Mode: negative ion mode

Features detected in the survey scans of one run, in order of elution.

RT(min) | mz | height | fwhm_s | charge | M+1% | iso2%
5.97 | 115.921 | 2.5e1 | 4 | - | - | -
5.97 | 554.057 | 9.1e0 | 6 | - | - | -
5.97 | 777.296 | 8.1e0 | 9 | - | - | -
5.98 | 546.073 | 3.7e1 | 6 | - | - | -
5.98 | 496.094 | 3.4e1 | 3 | - | - | -
5.98 | 592.171 | 1.9e1 | 4 | - | - | -
5.98 | 620.308 | 4.1e0 | 4 | - | - | -
5.99 | 977.197 | 4.7e1 | 5 | - | - | -
5.99 | 1008.129 | 4.5e1 | 3 | - | - | -
5.99 | 1009.155 | 4.3e1 | 6 | 1 | 57 | -
5.99 | 571.031 | 3.8e1 | 6 | - | - | -
5.99 | 518.081 | 3.5e1 | 5 | - | - | -
5.99 | 611.973 | 3.2e1 | 5 | - | - | -
5.99 | 609.982 | 2.2e1 | 3 | - | - | -
5.99 | 226.877 | 2.1e1 | 7 | - | - | -
5.99 | 589.273 | 1.8e1 | 6 | - | - | -
5.99 | 1094.391 | 1.6e1 | 4 | - | - | -
5.99 | 474.090 | 1.6e1 | 3 | - | - | -
5.99 | 687.954 | 1.0e1 | 4 | - | - | -
5.99 | 541.040 | 1.0e1 | 3 | - | - | -
6.00 | 691.953 | 3.7e1 | 5 | - | - | -
6.00 | 955.221 | 3.5e1 | 5 | - | - | -
6.00 | 476.622 | 3.1e1 | 4 | - | - | -
6.00 | 991.182 | 2.9e1 | 5 | 1 | 55 | -
6.00 | 598.017 | 1.3e1 | 5 | - | - | -
6.00 | 588.038 | 1.2e1 | 5 | - | - | -
6.00 | 568.003 | 1.1e1 | 4 | - | - | -
6.00 | 146.934 | 8.1e0 | 4 | - | - | -
6.00 | 556.068 | 5.6e1 | 5 | - | - | -
6.00 | 1007.146 | 5.3e1 | 5 | - | - | -
6.00 | 428.107 | 4.1e1 | 7 | - | - | -
6.00 | 152.895 | 2.4e1 | 7 | - | - | -
6.00 | 558.062 | 2.1e1 | 4 | - | - | -
6.00 | 617.252 | 1.7e1 | 6 | - | - | -
6.01 | 591.017 | 5.9e1 | 8 | 1 | 31 | 23
6.01 | 565.001 | 3.3e1 | 4 | - | - | -
6.01 | 1022.118 | 2.7e1 | 5 | - | - | -
6.01 | 519.323 | 2.2e1 | 6 | - | - | -
6.01 | 341.097 | 2.1e1 | 5 | - | - | -
6.01 | 683.927 | 9.8e0 | 7 | - | - | -
